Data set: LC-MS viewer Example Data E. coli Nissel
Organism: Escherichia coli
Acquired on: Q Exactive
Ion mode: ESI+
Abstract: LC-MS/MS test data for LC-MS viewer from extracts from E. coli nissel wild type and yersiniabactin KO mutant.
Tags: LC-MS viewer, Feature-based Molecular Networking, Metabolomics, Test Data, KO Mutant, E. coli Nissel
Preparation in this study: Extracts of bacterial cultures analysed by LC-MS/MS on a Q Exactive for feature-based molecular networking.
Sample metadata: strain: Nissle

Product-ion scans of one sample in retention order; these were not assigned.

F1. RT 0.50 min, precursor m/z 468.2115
strong (>30%): 239.150 285.138 303.149
medium (5-30%): 151.050
weak (<5%): 89.107

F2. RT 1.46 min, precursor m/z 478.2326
strong (>30%): 478.233 115.087
medium (5-30%): 348.122 344.100 224.104 242.114 406.212 134.027 114.091 245.197 354.216 194.092 276.102 372.225 188.175
weak (<5%): 171.149 185.910 414.036

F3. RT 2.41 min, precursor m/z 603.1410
strong (>30%): 245.078 315.081 603.141
medium (5-30%): 418.091 559.148 416.073 210.056 269.075 372.085 167.117 128.014 317.043 231.022 197.072 251.081 279.044 168.869 313.065

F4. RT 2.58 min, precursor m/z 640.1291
strong (>30%): 640.128
medium (5-30%): 309.014 364.034 235.014 306.999 325.009 163.084 237.029 526.135 165.100 281.020 209.011 279.003 263.009 622.120 283.034 166.084 265.024

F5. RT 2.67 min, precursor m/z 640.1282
strong (>30%): 640.128
medium (5-30%): 309.015 325.010 237.030 163.084 235.014 364.033 263.009 526.132 279.004 306.999 165.100 281.019 209.011 622.119 265.023 367.055
weak (<5%): 323.032

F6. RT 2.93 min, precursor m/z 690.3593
strong (>30%): 690.362 255.109
medium (5-30%): 354.177 272.136 575.333 211.155 326.183 88.039 525.455 619.313 337.959 319.032 383.287 370.067
weak (<5%): 131.903

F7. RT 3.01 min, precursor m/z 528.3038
strong (>30%): 197.128 169.134 296.197
medium (5-30%): 528.306 171.149 199.144 395.268 367.270 296.164
weak (<5%): 233.114 332.182 91.869 186.225

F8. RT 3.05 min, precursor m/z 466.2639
strong (>30%): 466.263 395.225
medium (5-30%): 296.158 349.222 377.219 203.816 270.220 408.661 84.081 327.859

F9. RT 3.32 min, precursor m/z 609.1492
strong (>30%): 545.136 563.146 527.127 499.132 609.146 517.140
medium (5-30%): 471.137 249.082 110.071 405.090 129.102 361.136
weak (<5%): 84.081 178.134 76.039 86.030 251.150 355.840

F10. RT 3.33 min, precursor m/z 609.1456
strong (>30%): 545.136 563.146 499.130 517.139 527.123 609.142
medium (5-30%): 471.137 249.082 129.102 361.135 345.067 91.867 405.089 415.419 387.069
weak (<5%): 591.187 157.886 308.265

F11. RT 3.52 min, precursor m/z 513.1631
strong (>30%): 326.097 513.163 412.115 395.154
medium (5-30%): 223.088 449.164
weak (<5%): 495.156 86.097 255.060 183.150 326.136 343.196

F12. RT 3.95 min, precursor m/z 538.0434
strong (>30%): 350.977 304.989
medium (5-30%): 322.982

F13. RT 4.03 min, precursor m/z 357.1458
strong (>30%): 325.068 357.146
medium (5-30%): 339.083 86.097 209.078 215.081
weak (<5%): 123.041 227.082 229.097 118.032 339.135 231.113

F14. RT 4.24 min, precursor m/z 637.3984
strong (>30%): 217.118 183.149 211.144
medium (5-30%): 427.256 308.197 86.097 637.402 421.280 199.108
weak (<5%): 393.288 217.097

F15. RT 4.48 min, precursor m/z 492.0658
strong (>30%): 319.015 492.066 337.025 283.999
medium (5-30%): 265.989 291.038 86.097 421.030 303.037
weak (<5%): 120.081 446.078

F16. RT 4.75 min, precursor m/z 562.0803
strong (>30%): 295.057 375.014
medium (5-30%): 293.041 173.071 261.069 482.125 207.059
weak (<5%): 190.032 200.094 463.292 449.272 86.096

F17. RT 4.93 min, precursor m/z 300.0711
strong (>30%): 300.072 191.035 193.031
medium (5-30%): 192.027 190.032 144.048 146.043 145.051 174.074 147.047
weak (<5%): 181.034 180.031 173.071 208.063 162.075 210.058 254.084 252.088

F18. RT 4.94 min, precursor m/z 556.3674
strong (>30%): 183.149 232.038 86.097 211.144 312.192 556.374 187.144 215.139 425.276
medium (5-30%): 294.182 199.108 171.113 407.267 397.282 324.229 443.286 245.186 197.129

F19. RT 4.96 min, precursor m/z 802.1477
strong (>30%): 506.082 319.015 337.026
medium (5-30%): 297.073 283.999 435.044 291.038 190.032
weak (<5%): 265.988 460.094

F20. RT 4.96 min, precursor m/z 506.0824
strong (>30%): 319.015 506.082 337.026 265.989
medium (5-30%): 283.999 291.038 435.045 303.038
weak (<5%): 460.094

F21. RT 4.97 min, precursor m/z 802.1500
strong (>30%): 506.082 319.015 337.026
medium (5-30%): 297.073 283.999 190.032 435.045 291.038
weak (<5%): 265.989 460.094

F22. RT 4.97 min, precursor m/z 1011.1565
strong (>30%): 506.082 319.015
medium (5-30%): 337.026 283.999 435.045 291.038 265.989
weak (<5%): 460.094

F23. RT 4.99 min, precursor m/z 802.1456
strong (>30%): 506.082 319.015 337.026
medium (5-30%): 297.073 283.999 435.043 291.038 190.032
weak (<5%): 265.989 460.094

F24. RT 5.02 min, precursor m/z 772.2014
strong (>30%): 585.133 398.066 293.042 327.030 295.057 262.077
medium (5-30%): 261.070 201.102 567.121 772.206 293.097 173.071 291.083 200.095 468.109 188.074 521.137 433.136

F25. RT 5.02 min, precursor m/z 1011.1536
strong (>30%): 506.081 319.015
medium (5-30%): 337.026 435.044 284.000
weak (<5%): 103.050 204.816 751.181 336.942 397.399 243.175 291.038 123.925 266.765 90.999

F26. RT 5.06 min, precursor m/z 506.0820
strong (>30%): 319.015 506.082 337.026 283.999
medium (5-30%): 265.989 291.038 435.044 460.094 303.038

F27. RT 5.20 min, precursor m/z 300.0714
strong (>30%): 300.072 191.035 193.031
medium (5-30%): 190.032 192.027 144.048 146.044 174.075 145.052 147.047
weak (<5%): 180.031 181.034 173.071 208.062 210.058 254.083 252.088 162.075

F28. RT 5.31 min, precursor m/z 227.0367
strong (>30%): 227.037 121.048 181.031
medium (5-30%): 120.044 179.036 209.046
weak (<5%): 180.027 106.996 88.986 123.053 122.050

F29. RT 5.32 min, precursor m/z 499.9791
strong (>30%): 412.000 146.060 178.032 179.040 351.996
medium (5-30%): 120.081 274.994 350.989 368.958 379.021 455.989 499.980 293.002
weak (<5%): 378.013 120.044 291.994 319.017 249.963

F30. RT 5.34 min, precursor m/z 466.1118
strong (>30%): 295.057
medium (5-30%): 172.061 180.048 190.032 158.010 112.022
weak (<5%): 178.032 142.032 137.006 154.032 116.017 126.055 277.047

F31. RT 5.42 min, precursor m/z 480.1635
strong (>30%): 293.099 188.071
medium (5-30%): 480.164 175.090 160.075
weak (<5%): 86.096 311.035

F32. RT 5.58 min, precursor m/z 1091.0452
strong (>30%): 557.017 210.056
medium (5-30%): 324.970 369.951 341.954 524.035
weak (<5%): 368.942 336.970 323.961 315.941 557.102 91.868

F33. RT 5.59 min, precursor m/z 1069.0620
strong (>30%): 535.035 188.074 302.988 348.976
medium (5-30%): 301.981 293.958 347.968 144.084 319.993 142.068
weak (<5%): 278.989

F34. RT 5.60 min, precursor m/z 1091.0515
strong (>30%): 557.017 210.056
medium (5-30%): 324.971 369.950 341.957 524.036 315.938 323.964 921.851
weak (<5%): 392.757 272.867 111.069 314.838

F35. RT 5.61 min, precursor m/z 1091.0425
strong (>30%): 557.017
medium (5-30%): 324.971 210.056 369.950 524.035 91.868 341.955
weak (<5%): 105.879 137.975 98.009

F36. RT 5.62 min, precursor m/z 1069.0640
strong (>30%): 535.035 188.074 302.989 348.977
medium (5-30%): 301.981 293.957 347.970 144.084 319.991 142.068
weak (<5%): 278.988

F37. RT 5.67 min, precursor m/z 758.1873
strong (>30%): 390.130 325.071
medium (5-30%): 293.099 190.033 207.062 291.081 169.135 758.188 340.020 161.025 294.158 246.844

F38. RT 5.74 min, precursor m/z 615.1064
strong (>30%): 325.070 615.107
medium (5-30%): 222.022 207.062 214.131 291.082 325.032 188.074 291.043 259.111 323.016
weak (<5%): 125.108 173.074 141.102 247.053 293.099 279.065 243.117

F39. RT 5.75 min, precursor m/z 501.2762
strong (>30%): 257.095
medium (5-30%): 183.150 342.237 211.145 370.180 342.185 366.101 181.083 123.041 104.053 86.096 137.057
weak (<5%): 159.090 245.186 173.109 265.104 167.069 91.867

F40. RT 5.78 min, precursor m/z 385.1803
strong (>30%): 385.178
medium (5-30%): 123.041 237.110 137.057 197.079 311.147
weak (<5%): 193.085 181.083 255.119 179.104 168.094

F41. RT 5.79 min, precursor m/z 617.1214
strong (>30%): 617.121 325.071 327.045
medium (5-30%): 430.056 178.032 291.084 207.063 214.131 359.021 500.097 293.060 188.074 224.039 293.099 325.032 173.074
weak (<5%): 516.075 206.027

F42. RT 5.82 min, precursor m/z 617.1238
strong (>30%): 617.121 325.071 327.046 430.055
medium (5-30%): 178.032 207.062 359.020 291.084 500.096 214.131 224.038 293.060 188.073 293.099 427.723 206.027 325.033 142.069

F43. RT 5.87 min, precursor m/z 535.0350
strong (>30%): 302.988 188.074 348.976 535.035 301.981
medium (5-30%): 293.958 347.969 144.084 183.951 142.068 319.991
weak (<5%): 278.990 120.081 201.962 294.943 260.977 277.981

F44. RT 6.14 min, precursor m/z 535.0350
strong (>30%): 302.988 188.074 348.976 535.035
medium (5-30%): 301.980 293.958 347.968 144.084 142.068 183.951
weak (<5%): 319.993 201.962 277.980 278.988 260.978 259.969 294.942

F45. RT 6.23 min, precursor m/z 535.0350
strong (>30%): 302.988 188.074 348.976 535.034
medium (5-30%): 301.980 293.957 347.968 144.084 142.068 183.951 86.096 278.988
weak (<5%): 201.963 259.970 319.993 104.053 294.942

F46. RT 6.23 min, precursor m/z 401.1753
strong (>30%): 123.042 211.094 137.057 197.078 271.114 121.062
medium (5-30%): 401.179 179.068 165.053 181.084 139.074 327.143 253.105 125.021 83.010 196.071 119.050 195.101

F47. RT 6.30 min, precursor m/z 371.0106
strong (>30%): 371.011
medium (5-30%): 78.959 291.035 165.991 353.001 293.034 307.014 337.025 268.001 325.026 129.988
weak (<5%): 283.978 123.042 247.045 271.051 148.964 147.081 181.084

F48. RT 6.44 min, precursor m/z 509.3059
strong (>30%): 277.139
medium (5-30%): 91.867 88.997 374.065 369.913 80.875

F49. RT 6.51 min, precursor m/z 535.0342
strong (>30%): 302.989 188.074 348.976 535.035
medium (5-30%): 301.981 293.958 347.969 144.084 142.068 319.993 183.951
weak (<5%): 278.988 294.941 313.980 201.962 260.978

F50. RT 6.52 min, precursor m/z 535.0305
strong (>30%): 302.988 188.074 348.976 535.035
medium (5-30%): 301.981 293.958 347.968 144.084 142.068 183.951 319.993 278.989
weak (<5%): 201.962 259.971 294.942 277.980 260.978

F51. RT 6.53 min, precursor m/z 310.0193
strong (>30%): 310.020 222.987 264.014
medium (5-30%): 221.984 204.031 206.026
weak (<5%): 203.027 205.022 263.011 230.046 266.029 232.042 220.991 86.990 143.974 88.986 262.018

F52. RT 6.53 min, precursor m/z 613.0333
strong (>30%): 307.020
medium (5-30%): 219.989 261.015 203.027

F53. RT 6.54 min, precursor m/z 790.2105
strong (>30%): 790.209 190.032 426.118 365.099 291.083
medium (5-30%): 603.143 325.071 293.098 212.074 381.097 207.061 188.074 295.058 173.073 309.093 500.134 247.093 245.077

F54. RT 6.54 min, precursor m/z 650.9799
strong (>30%): 362.978 344.968 318.988
medium (5-30%): 336.999 276.995 300.977 307.021 258.985 380.989
weak (<5%): 263.031 385.996 650.976

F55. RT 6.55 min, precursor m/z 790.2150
strong (>30%): 790.211 190.032 426.118 291.083 365.099 603.144
medium (5-30%): 325.070 293.099 381.096 212.074 207.060 295.056 188.073 309.094 247.092 213.105 292.067 404.147

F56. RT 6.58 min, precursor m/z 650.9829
strong (>30%): 362.978 344.968 318.988
medium (5-30%): 336.999 276.995 300.978 307.020 380.988 258.985 385.994
weak (<5%): 263.032 291.978 650.980

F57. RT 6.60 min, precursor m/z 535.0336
strong (>30%): 302.988 188.074 348.976 535.035
medium (5-30%): 301.980 293.958 347.969 144.084 183.951 142.069 319.993 278.988 201.962
weak (<5%): 277.980 294.941 259.970 260.978

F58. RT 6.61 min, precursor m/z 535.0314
strong (>30%): 302.989 188.074 348.976 535.035 301.981
medium (5-30%): 293.958 347.969 319.992 183.952 144.084 142.068 278.988
weak (<5%): 294.942 259.970 313.980 201.962 260.979

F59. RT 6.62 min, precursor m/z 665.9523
strong (>30%): 262.023 261.015 360.940
medium (5-30%): 332.946 621.955 577.966 314.933 316.950 334.960 665.945 534.918 581.462 215.791
weak (<5%): 86.051 367.176 86.019 239.734

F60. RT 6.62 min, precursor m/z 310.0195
strong (>30%): 310.020 222.987 264.014
medium (5-30%): 221.984 204.031 206.026
weak (<5%): 203.027 205.022 263.011 220.992 266.029 230.046 232.042 86.990 143.974 262.018 88.986

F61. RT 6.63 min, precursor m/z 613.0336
strong (>30%): 307.021
medium (5-30%): 219.989 261.015 203.027

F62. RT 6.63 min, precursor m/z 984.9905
strong (>30%): 350.984
medium (5-30%): 678.981 306.994 372.967 329.002
weak (<5%): 807.775

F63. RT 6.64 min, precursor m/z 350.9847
strong (>30%): 350.985 306.995
medium (5-30%): 348.989 263.006
weak (<5%): 217.111 243.127 293.138 304.999 198.058 178.032 199.100 186.058 206.028 190.032 206.139 112.039

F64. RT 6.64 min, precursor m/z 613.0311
strong (>30%): 307.020
medium (5-30%): 219.989 261.015 203.027

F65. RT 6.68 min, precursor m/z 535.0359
strong (>30%): 302.989 188.074 348.976 535.035 301.981
medium (5-30%): 293.958 347.968 144.084 142.069 183.952 319.993
weak (<5%): 277.982 294.942 201.963 278.988 259.971

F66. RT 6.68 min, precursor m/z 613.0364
strong (>30%): 307.020
medium (5-30%): 219.989 261.015 203.027

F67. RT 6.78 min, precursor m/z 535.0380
strong (>30%): 302.988 188.074 348.976 535.035 301.981
medium (5-30%): 293.958 347.968 144.084 319.991 142.068
weak (<5%): 278.989 259.969 201.961 183.950 313.981 277.979

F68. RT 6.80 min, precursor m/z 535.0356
strong (>30%): 302.989 188.074 348.977 535.035
medium (5-30%): 301.981 347.969 293.959 144.084 142.069 278.989 123.042 319.992 183.951
weak (<5%): 201.962 181.084 260.977 303.023 294.941

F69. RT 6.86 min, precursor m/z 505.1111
strong (>30%): 318.042 317.039
medium (5-30%): 123.042 368.098
weak (<5%): 190.032 191.034

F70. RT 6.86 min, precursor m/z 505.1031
strong (>30%): 318.042 317.039
medium (5-30%): 123.042
weak (<5%): 190.033 210.057 192.027 137.057 272.054

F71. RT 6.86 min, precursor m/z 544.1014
strong (>30%): 180.007 544.098
medium (5-30%): 232.038 250.048 278.043 293.033 162.980 356.973 294.991 355.973 260.032
weak (<5%): 317.040 293.987 524.090 113.060 466.851 94.095

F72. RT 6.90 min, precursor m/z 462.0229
strong (>30%): 273.012 462.022 344.998 326.987 211.999
medium (5-30%): 282.996 140.068 97.065 298.992 123.080 99.044
weak (<5%): 138.096 205.920 113.059 439.263 380.008

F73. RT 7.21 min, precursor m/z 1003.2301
strong (>30%): 317.039 522.116
medium (5-30%): 504.103 387.079 405.090 210.055
weak (<5%): 622.418 951.133 622.806 198.174

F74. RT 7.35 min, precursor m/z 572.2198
strong (>30%): 142.948 572.220
medium (5-30%): 328.017 124.938 226.069 470.273 310.006
weak (<5%): 452.262
